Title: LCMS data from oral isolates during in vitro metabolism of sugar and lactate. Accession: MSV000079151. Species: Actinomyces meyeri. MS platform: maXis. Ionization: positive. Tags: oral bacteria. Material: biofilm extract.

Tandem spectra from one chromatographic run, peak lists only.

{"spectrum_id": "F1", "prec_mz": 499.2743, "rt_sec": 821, "peaks": [[167.995, 13], [226.951, 20], [336.327, 15], [362.921, 17], [441.304, 12], [455.321, 23], [456.218, 29], [457.222, 12], [457.356, 14], [459.322, 16], [460.329, 15], [461.337, 87], [463.346, 12], [464.530, 13], [496.499, 14], [497.368, 19], [497.502, 22], [499.281, 100]]}

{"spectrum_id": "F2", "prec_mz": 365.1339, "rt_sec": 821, "peaks": [[102.093, 4], [116.112, 4], [158.161, 4], [158.963, 4], [159.159, 4], [160.967, 4], [166.989, 4], [172.168, 4], [184.888, 4], [186.195, 4], [226.949, 5], [255.039, 3], [266.288, 5], [278.074, 4], [284.294, 100], [285.300, 26], [327.229, 6], [365.134, 13]]}

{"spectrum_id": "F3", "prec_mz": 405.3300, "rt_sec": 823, "peaks": [[135.007, 12], [135.120, 13], [155.150, 14], [158.966, 11], [167.994, 100], [169.200, 12], [169.988, 14], [171.116, 11], [187.111, 12], [188.940, 13], [202.999, 12], [230.909, 12], [238.178, 11], [248.242, 11], [284.308, 19], [307.243, 14], [399.341, 11], [403.339, 14]]}

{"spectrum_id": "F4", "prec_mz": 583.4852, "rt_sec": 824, "peaks": [[116.056, 6], [121.096, 6], [150.130, 14], [151.131, 10], [282.280, 10], [287.978, 8], [300.289, 10], [313.269, 6], [315.036, 7], [367.093, 7], [378.909, 9], [414.297, 7], [456.910, 6], [530.288, 7], [537.577, 7], [581.432, 7], [581.482, 18], [583.490, 100]]}

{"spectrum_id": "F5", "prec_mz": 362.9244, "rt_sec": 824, "peaks": [[95.087, 14], [158.153, 14], [158.965, 51], [159.058, 7], [186.181, 14], [209.126, 20], [214.167, 13], [226.952, 100], [228.222, 12], [228.953, 14], [229.773, 9], [284.298, 81], [285.299, 14], [294.898, 10], [294.936, 12], [361.169, 17], [361.317, 15], [361.343, 14]]}

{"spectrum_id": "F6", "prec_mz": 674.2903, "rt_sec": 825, "peaks": [[150.127, 8], [156.139, 29], [172.111, 21], [210.091, 13], [216.922, 12], [226.948, 14], [250.124, 11], [282.094, 30], [284.088, 12], [286.073, 8], [314.066, 38], [315.072, 14], [316.062, 13], [487.538, 9], [502.160, 8], [671.443, 17], [672.621, 24], [674.294, 100]]}

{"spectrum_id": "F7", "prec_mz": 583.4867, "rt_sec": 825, "peaks": [[109.105, 5], [135.008, 11], [150.127, 16], [158.970, 6], [175.950, 5], [177.052, 5], [285.316, 5], [297.948, 5], [300.289, 6], [315.004, 5], [315.135, 5], [362.923, 8], [380.945, 5], [415.258, 5], [581.259, 6], [581.484, 7], [581.567, 7], [583.492, 100]]}

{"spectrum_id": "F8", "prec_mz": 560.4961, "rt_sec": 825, "peaks": [[135.007, 8], [150.128, 16], [151.001, 9], [151.125, 8], [226.958, 8], [262.121, 10], [283.286, 7], [286.969, 8], [358.041, 8], [379.354, 8], [425.138, 8], [441.295, 8], [521.534, 8], [528.479, 8], [557.921, 9], [558.464, 12], [558.556, 43], [560.503, 100]]}

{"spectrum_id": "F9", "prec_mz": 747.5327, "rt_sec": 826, "peaks": [[150.126, 15], [175.950, 15], [200.954, 14], [206.902, 14], [216.923, 25], [227.996, 19], [229.194, 15], [232.906, 14], [234.905, 14], [268.941, 14], [270.232, 14], [465.161, 14], [679.549, 100], [680.552, 40], [681.545, 27], [688.998, 14], [709.389, 17], [744.520, 18]]}

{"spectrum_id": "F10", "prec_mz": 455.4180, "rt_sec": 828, "peaks": [[99.915, 11], [123.044, 11], [130.156, 14], [135.000, 10], [143.118, 18], [156.137, 66], [192.096, 14], [199.180, 100], [200.181, 23], [201.041, 11], [201.168, 10], [217.189, 36], [218.195, 17], [452.428, 20], [453.308, 22], [453.363, 16], [453.420, 11], [455.420, 62]]}

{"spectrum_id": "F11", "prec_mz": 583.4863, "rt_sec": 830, "peaks": [[130.160, 3], [136.113, 3], [150.129, 5], [151.128, 3], [159.978, 3], [165.127, 3], [172.112, 5], [226.949, 3], [243.940, 3], [333.120, 3], [333.175, 3], [346.103, 3], [436.357, 3], [448.918, 2], [541.331, 3], [542.929, 2], [581.435, 4], [583.491, 100]]}

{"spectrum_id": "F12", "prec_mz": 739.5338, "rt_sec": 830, "peaks": [[140.142, 51], [187.150, 59], [216.920, 58], [287.026, 68], [299.258, 55], [354.049, 51], [380.150, 56], [432.979, 56], [455.269, 56], [483.280, 100], [498.320, 51], [501.261, 59], [654.443, 50], [672.616, 68], [673.633, 68], [735.547, 78], [735.637, 59], [737.555, 83]]}
